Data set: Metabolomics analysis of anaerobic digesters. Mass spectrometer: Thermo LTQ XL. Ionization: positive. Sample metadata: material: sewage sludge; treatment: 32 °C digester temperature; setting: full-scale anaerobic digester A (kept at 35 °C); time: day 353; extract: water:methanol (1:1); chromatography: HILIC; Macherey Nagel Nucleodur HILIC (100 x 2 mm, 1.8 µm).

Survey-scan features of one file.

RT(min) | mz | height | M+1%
18.69 | 164.126 | 8.7e3 | -
18.70 | 104.992 | 1.6e4 | -
18.72 | 112.895 | 1.9e4 | -
18.73 | 146.099 | 1.6e4 | -
18.73 | 200.042 | 7.8e3 | -
18.75 | 140.001 | 3.1e5 | -
18.75 | 194.700 | 7.3e3 | -
18.76 | 59.061 | 3.2e4 | -
18.76 | 326.064 | 1.3e4 | -
18.76 | 358.368 | 1.0e4 | -
18.78 | 81.987 | 3.0e4 | -
18.78 | 146.094 | 1.0e4 | -
18.78 | 330.336 | 9.0e3 | -
18.78 | 146.092 | 7.4e3 | -
18.79 | 199.180 | 1.6e4 | -
18.79 | 83.060 | 1.3e4 | -
18.81 | 183.047 | 2.0e4 | -
18.81 | 243.287 | 8.8e3 | -
18.82 | 158.996 | 9.6e4 | -
18.82 | 567.328 | 7.7e3 | -
18.84 | 289.112 | 1.0e4 | -
18.87 | 384.082 | 1.9e4 | -
18.87 | 109.075 | 1.3e4 | -
18.87 | 82.970 | 1.1e4 | -
18.87 | 198.950 | 8.1e3 | -
18.88 | 114.091 | 1.9e4 | -
18.88 | 286.106 | 1.8e4 | -
18.88 | 288.117 | 1.2e4 | -
18.88 | 420.280 | 9.1e3 | -
18.90 | 406.202 | 7.2e3 | -
18.91 | 193.142 | 8.1e3 | -
18.91 | 141.005 | 7.3e3 | -
18.93 | 164.107 | 8.2e4 | -
18.93 | 325.072 | 2.2e4 | -
18.93 | 286.107 | 2.1e4 | -
18.93 | 227.001 | 7.9e3 | -
18.94 | 100.112 | 8.3e3 | -
18.96 | 120.966 | 2.2e4 | -
18.96 | 118.086 | 1.5e4 | -
18.96 | 507.328 | 1.1e4 | -
18.96 | 289.113 | 8.1e3 | -
18.97 | 131.162 | 1.0e4 | -
18.97 | 237.978 | 9.7e3 | -
18.97 | 358.368 | 9.3e3 | -
18.97 | 130.059 | 8.5e3 | -
18.99 | 165.109 | 2.7e5 | -
18.99 | 96.921 | 1.1e4 | -
18.99 | 81.045 | 7.9e3 | -
19.00 | 326.067 | 1.6e4 | -
19.00 | 268.103 | 1.4e4 | -
19.00 | 164.123 | 9.4e3 | -
19.00 | 261.131 | 8.3e3 | -
19.02 | 325.072 | 1.7e4 | -
19.02 | 164.101 | 1.5e4 | -
19.02 | 195.122 | 7.5e3 | -
19.03 | 77.071 | 9.7e3 | -
19.05 | 146.094 | 2.5e4 | -
19.06 | 164.140 | 9.7e3 | -
19.06 | 164.094 | 7.8e3 | -
19.08 | 326.065 | 1.3e4 | -
19.08 | 87.091 | 8.5e3 | -
19.08 | 207.992 | 7.3e3 | -
19.09 | 105.042 | 1.0e4 | -
19.09 | 123.090 | 8.1e3 | -
19.11 | 523.302 | 1.7e4 | -
19.11 | 158.985 | 1.2e4 | -
19.11 | 61.047 | 7.8e3 | -
19.12 | 182.947 | 8.2e3 | -
19.14 | 180.950 | 7.7e3 | -
19.15 | 165.109 | 3.0e5 | -
19.15 | 88.075 | 9.1e4 | -
19.15 | 449.216 | 8.0e3 | -
19.18 | 164.106 | 7.1e4 | -
19.18 | 358.368 | 1.1e4 | -
19.18 | 164.140 | 1.1e4 | -
19.20 | 181.028 | 3.1e5 | -
19.20 | 268.097 | 2.0e4 | -
19.20 | 98.975 | 1.9e4 | -
19.20 | 225.002 | 1.0e4 | -
19.20 | 398.002 | 8.3e3 | -
19.21 | 286.107 | 1.6e4 | -
19.23 | 243.287 | 1.2e4 | -
19.23 | 241.528 | 1.2e4 | -
19.24 | 204.141 | 1.6e4 | -
19.24 | 82.970 | 1.0e4 | -
19.24 | 274.274 | 8.5e3 | -
19.24 | 114.892 | 8.5e3 | -
19.24 | 256.951 | 8.0e3 | -
19.26 | 165.109 | 2.6e5 | -
19.26 | 286.106 | 2.3e4 | -
19.26 | 141.005 | 9.3e3 | -
19.26 | 420.280 | 8.5e3 | -
19.29 | 166.106 | 1.8e5 | -
19.29 | 288.117 | 1.1e4 | -
19.30 | 81.987 | 3.5e4 | -
19.30 | 200.026 | 2.4e4 | -
19.32 | 502.373 | 1.6e4 | -
19.32 | 60.057 | 1.1e4 | -
19.33 | 325.072 | 1.6e4 | -
19.33 | 207.159 | 8.6e3 | -
19.35 | 124.086 | 9.9e3 | -
19.35 | 202.027 | 8.2e3 | -
19.36 | 124.095 | 1.3e4 | -
19.39 | 112.895 | 2.4e4 | -
19.39 | 77.071 | 1.6e4 | -
19.39 | 268.098 | 1.3e4 | -
19.39 | 155.154 | 1.0e4 | -
19.39 | 382.028 | 7.6e3 | -
19.41 | 164.107 | 7.8e4 | -
19.41 | 120.966 | 2.7e4 | -
19.41 | 213.934 | 9.4e3 | -
19.42 | 64.015 | 3.5e5 | -
19.42 | 158.986 | 1.1e4 | -
19.42 | 109.076 | 1.1e4 | -
19.42 | 66.149 | 8.3e3 | -
19.42 | 567.328 | 8.1e3 | -
19.43 | 83.060 | 8.4e3 | -
19.43 | 289.113 | 7.4e3 | -
19.45 | 181.028 | 2.6e5 | -
19.45 | 165.109 | 2.6e5 | 9
19.45 | 95.060 | 8.8e3 | -
19.45 | 310.091 | 7.2e3 | -
19.46 | 118.086 | 1.8e4 | -
19.46 | 288.117 | 1.4e4 | -
19.48 | 105.042 | 1.3e4 | -
19.49 | 267.172 | 9.2e3 | -
19.49 | 172.152 | 7.8e3 | -
19.49 | 139.991 | 7.8e3 | -
19.52 | 268.103 | 1.5e4 | -
19.52 | 278.955 | 9.4e3 | -
19.52 | 546.399 | 7.6e3 | -
19.52 | 180.995 | 7.4e3 | -
19.52 | 370.331 | 7.3e3 | -
19.54 | 104.107 | 1.3e4 | -
19.54 | 81.044 | 8.0e3 | -
19.55 | 182.947 | 8.3e3 | -
19.57 | 164.106 | 6.0e4 | -
19.57 | 146.980 | 1.8e4 | -
19.57 | 223.005 | 1.6e4 | -
19.57 | 117.113 | 9.5e3 | -
19.57 | 87.091 | 7.9e3 | -
19.57 | 241.529 | 7.7e3 | -
19.58 | 120.966 | 2.7e4 | -
19.58 | 184.045 | 1.2e4 | -
19.58 | 225.002 | 8.5e3 | -
19.60 | 325.072 | 1.7e4 | -
19.60 | 98.975 | 1.0e4 | -
19.61 | 358.368 | 1.0e4 | -
19.63 | 165.109 | 2.7e5 | -
19.63 | 182.031 | 1.5e4 | -
19.63 | 398.002 | 1.2e4 | -
19.63 | 141.005 | 9.2e3 | -
19.63 | 256.939 | 8.5e3 | -
19.64 | 286.120 | 2.2e4 | -
19.64 | 60.045 | 1.2e4 | -
19.66 | 268.097 | 2.0e4 | -
19.69 | 286.107 | 1.8e4 | -
19.69 | 114.091 | 1.7e4 | -
19.70 | 165.109 | 2.9e5 | 5
19.70 | 181.028 | 2.7e5 | -
19.70 | 60.057 | 1.2e4 | -
19.72 | 136.940 | 4.8e4 | -
19.72 | 164.119 | 1.9e4 | -
19.72 | 117.113 | 7.9e3 | -
19.73 | 64.015 | 3.6e5 | -
19.73 | 131.162 | 1.0e4 | -
19.75 | 180.978 | 3.1e4 | -
19.75 | 372.347 | 1.1e4 | -
19.75 | 213.934 | 1.0e4 | -
19.75 | 225.002 | 7.2e3 | -
19.79 | 105.042 | 1.2e4 | -
19.79 | 207.159 | 9.6e3 | -
19.81 | 326.068 | 2.0e4 | -
19.81 | 164.126 | 7.7e3 | -
19.82 | 325.072 | 2.1e4 | -
19.82 | 118.086 | 2.0e4 | -
19.82 | 199.180 | 1.1e4 | -
19.84 | 158.985 | 1.1e4 | -
19.85 | 81.988 | 2.9e4 | -
19.85 | 146.094 | 2.5e4 | -
19.85 | 96.921 | 1.1e4 | -
19.85 | 168.122 | 9.9e3 | -
19.85 | 61.047 | 9.8e3 | -
19.87 | 286.106 | 1.7e4 | -
19.87 | 305.157 | 8.1e3 | -
19.88 | 164.140 | 1.0e4 | -
19.88 | 289.113 | 9.7e3 | -
19.90 | 165.109 | 3.3e5 | -
19.90 | 194.117 | 8.1e3 | -
19.91 | 406.202 | 1.1e4 | -
19.93 | 64.015 | 3.6e5 | -
19.93 | 146.093 | 2.1e4 | -
19.93 | 164.120 | 1.9e4 | -
19.93 | 195.122 | 7.6e3 | -
19.94 | 287.117 | 1.5e5 | -
19.94 | 98.975 | 9.7e3 | -
19.94 | 274.274 | 8.7e3 | -
19.96 | 158.996 | 5.4e4 | -
19.96 | 164.117 | 3.3e4 | -
19.96 | 164.104 | 3.3e4 | -
19.96 | 183.047 | 2.0e4 | -
19.96 | 124.086 | 1.2e4 | -
19.96 | 212.086 | 1.1e4 | -
19.96 | 200.027 | 8.8e3 | -
19.97 | 164.140 | 1.4e4 | -
19.97 | 158.985 | 1.3e4 | -
19.97 | 155.154 | 1.0e4 | -
19.97 | 237.978 | 8.8e3 | -
19.99 | 114.091 | 1.9e4 | -
19.99 | 286.107 | 1.8e4 | -
19.99 | 146.099 | 1.3e4 | -
19.99 | 66.149 | 1.0e4 | -
19.99 | 269.098 | 8.6e3 | -
19.99 | 80.993 | 7.6e3 | -
19.99 | 330.337 | 7.5e3 | -
20.00 | 181.028 | 2.4e5 | -
20.00 | 109.076 | 8.2e3 | -
20.02 | 104.107 | 9.3e3 | -
20.03 | 165.109 | 3.0e5 | -
20.03 | 325.073 | 2.3e4 | -
20.05 | 164.104 | 4.4e4 | -
20.05 | 256.964 | 2.0e4 | -
20.05 | 267.172 | 1.1e4 | -
20.05 | 66.149 | 7.9e3 | -
20.08 | 164.140 | 1.8e4 | -
20.08 | 309.099 | 9.1e3 | -
20.09 | 151.096 | 1.2e4 | -
20.09 | 104.992 | 1.0e4 | -
20.09 | 168.122 | 8.7e3 | -
20.11 | 268.103 | 1.5e4 | -
20.12 | 112.896 | 1.3e4 | -
20.12 | 370.331 | 8.3e3 | -
20.12 | 256.939 | 8.0e3 | -
20.14 | 83.060 | 8.6e3 | -
20.15 | 199.001 | 9.3e3 | -
20.15 | 105.042 | 8.3e3 | -
20.18 | 64.015 | 3.6e5 | -
20.18 | 286.107 | 1.9e4 | -
20.18 | 286.120 | 1.9e4 | -
20.18 | 60.057 | 9.0e3 | -
20.18 | 114.892 | 8.3e3 | -
20.18 | 278.955 | 8.1e3 | -
20.20 | 158.996 | 6.1e4 | -
20.20 | 112.895 | 2.1e4 | -
20.20 | 105.042 | 1.4e4 | -
20.20 | 260.044 | 1.2e4 | -
20.20 | 289.113 | 1.0e4 | -
20.20 | 294.929 | 7.3e3 | -
20.23 | 261.130 | 8.6e3 | -
20.23 | 269.101 | 8.3e3 | -
20.23 | 449.216 | 8.2e3 | -
20.24 | 200.027 | 9.3e3 | -
20.24 | 66.149 | 8.3e3 | -
20.24 | 166.116 | 8.0e3 | -
20.26 | 165.109 | 3.1e5 | -
20.27 | 286.099 | 7.6e3 | -
20.29 | 140.001 | 2.1e5 | -
20.29 | 120.966 | 2.4e4 | -
20.29 | 112.896 | 1.7e4 | -
20.29 | 81.044 | 8.2e3 | -
20.30 | 268.099 | 1.6e4 | -
20.30 | 288.119 | 8.9e3 | -
20.30 | 181.979 | 7.6e3 | -
20.30 | 567.328 | 7.3e3 | -
20.32 | 164.093 | 1.3e4 | -
20.32 | 195.122 | 7.6e3 | -
20.32 | 200.018 | 7.5e3 | -
20.33 | 306.263 | 7.6e3 | -
20.33 | 267.172 | 7.5e3 | -
20.35 | 118.086 | 1.8e4 | -
20.35 | 56.049 | 7.3e3 | -
20.36 | 411.321 | 7.8e3 | -
20.38 | 364.091 | 2.5e4 | -
20.38 | 325.073 | 2.0e4 | -
20.39 | 164.099 | 1.5e4 | -
20.39 | 372.347 | 9.9e3 | -
20.42 | 326.067 | 1.9e4 | -
20.45 | 105.042 | 8.6e3 | -
20.48 | 288.117 | 1.5e4 | -
20.48 | 158.985 | 1.5e4 | -
20.48 | 66.149 | 9.6e3 | -
20.48 | 199.001 | 7.8e3 | -
20.51 | 164.106 | 7.8e4 | -
20.51 | 391.284 | 1.1e4 | -
20.53 | 165.109 | 3.4e5 | -
20.54 | 256.951 | 8.1e3 | -
20.56 | 164.106 | 6.8e4 | -
20.56 | 109.076 | 7.3e3 | -
20.56 | 356.352 | 7.3e3 | -
20.57 | 112.895 | 1.5e4 | -
20.57 | 269.099 | 8.0e3 | -
20.59 | 146.093 | 2.4e4 | -
20.59 | 61.047 | 7.8e3 | -
20.60 | 164.140 | 1.2e4 | -
20.60 | 240.999 | 1.0e4 | -
20.60 | 338.967 | 8.3e3 | -
20.60 | 449.215 | 7.7e3 | -
20.62 | 286.120 | 2.4e4 | -
20.62 | 288.118 | 1.5e4 | -
20.62 | 60.045 | 1.1e4 | -
20.62 | 463.305 | 7.7e3 | -
20.63 | 118.086 | 3.1e4 | -
20.65 | 138.938 | 7.2e3 | -
20.66 | 165.109 | 3.3e5 | -
20.68 | 164.092 | 9.2e3 | -
20.68 | 164.128 | 9.2e3 | -
20.69 | 98.975 | 1.2e4 | -
20.69 | 100.112 | 7.3e3 | -
20.71 | 286.122 | 1.8e4 | -
20.71 | 163.133 | 7.5e3 | -
20.75 | 64.015 | 2.9e5 | -
20.75 | 242.087 | 1.9e4 | -
20.75 | 268.098 | 1.4e4 | -
20.75 | 455.347 | 1.3e4 | -
20.75 | 83.060 | 9.6e3 | -
20.75 | 382.028 | 7.7e3 | -
20.75 | 172.152 | 7.6e3 | -
20.75 | 370.331 | 7.4e3 | -
20.75 | 609.175 | 7.3e3 | -
20.77 | 164.095 | 1.2e4 | -
20.78 | 146.094 | 2.0e4 | -
20.78 | 384.082 | 1.5e4 | -
20.80 | 325.072 | 2.0e4 | -
20.80 | 358.368 | 1.6e4 | -
20.80 | 406.202 | 9.9e3 | -
20.80 | 223.005 | 9.7e3 | -
20.80 | 411.322 | 9.0e3 | -
20.83 | 114.091 | 1.1e4 | -
20.84 | 164.114 | 6.6e4 | -
20.84 | 164.140 | 1.6e4 | -
20.87 | 164.106 | 6.2e4 | -
20.87 | 286.121 | 1.6e4 | -
20.89 | 268.097 | 1.5e4 | -
20.89 | 80.993 | 8.2e3 | -
20.90 | 150.094 | 1.7e4 | -
20.90 | 286.106 | 1.5e4 | -
20.90 | 222.152 | 8.5e3 | -
20.92 | 120.966 | 1.6e4 | -
20.92 | 288.117 | 1.4e4 | -
20.92 | 193.142 | 7.6e3 | -
20.93 | 164.106 | 7.5e4 | -
20.93 | 151.096 | 7.6e3 | -
20.95 | 326.068 | 1.4e4 | -
20.95 | 546.399 | 8.1e3 | -
20.96 | 192.141 | 5.7e4 | -
20.96 | 164.140 | 1.1e4 | -
20.98 | 101.071 | 6.6e4 | -
20.98 | 218.996 | 1.0e4 | -
20.98 | 158.985 | 8.6e3 | -
20.98 | 164.090 | 7.5e3 | -
20.98 | 378.321 | 7.4e3 | -
20.99 | 81.987 | 2.8e4 | -
20.99 | 288.118 | 1.3e4 | -
20.99 | 269.101 | 8.2e3 | -
21.01 | 64.015 | 2.9e5 | -
21.01 | 77.071 | 1.6e4 | -
21.02 | 164.113 | 8.8e4 | 17
21.02 | 286.120 | 2.0e4 | -
21.02 | 60.057 | 7.3e3 | -
21.04 | 261.131 | 7.2e3 | -
21.05 | 114.892 | 9.8e3 | -
21.08 | 165.109 | 3.7e5 | -
21.08 | 204.016 | 1.1e4 | -
21.10 | 609.175 | 1.3e4 | -
21.10 | 172.152 | 1.2e4 | -
21.11 | 326.066 | 1.6e4 | -
21.13 | 178.125 | 3.1e4 | -
21.13 | 112.895 | 2.3e4 | -
21.13 | 146.095 | 9.3e3 | -
21.14 | 449.216 | 8.7e3 | -
21.16 | 164.107 | 7.7e4 | -
21.16 | 114.091 | 1.8e4 | -
21.17 | 164.104 | 3.0e4 | -
21.19 | 199.001 | 7.8e3 | -
21.20 | 212.086 | 1.3e4 | -
21.20 | 117.113 | 1.3e4 | -
21.20 | 507.328 | 8.4e3 | -
21.20 | 164.088 | 7.5e3 | -
21.20 | 286.098 | 7.2e3 | -
21.22 | 164.139 | 9.7e3 | -
21.22 | 309.097 | 7.6e3 | -
21.23 | 287.117 | 1.5e5 | -
21.23 | 325.072 | 1.8e4 | -
21.25 | 155.154 | 8.5e3 | -
21.25 | 138.938 | 8.2e3 | -
21.25 | 204.015 | 7.9e3 | -
21.26 | 165.109 | 3.4e5 | -
21.26 | 140.001 | 1.4e5 | -
21.26 | 146.093 | 2.4e4 | -
21.28 | 114.091 | 1.1e4 | -
21.29 | 241.049 | 8.9e3 | -
21.29 | 195.122 | 8.8e3 | -
21.32 | 123.091 | 3.3e5 | -
21.32 | 267.172 | 8.5e3 | -
21.34 | 165.109 | 3.3e5 | -
21.34 | 286.120 | 2.2e4 | -
21.34 | 146.094 | 1.8e4 | -
21.34 | 288.117 | 1.4e4 | -
21.35 | 286.106 | 2.1e4 | -
21.35 | 286.122 | 1.5e4 | -
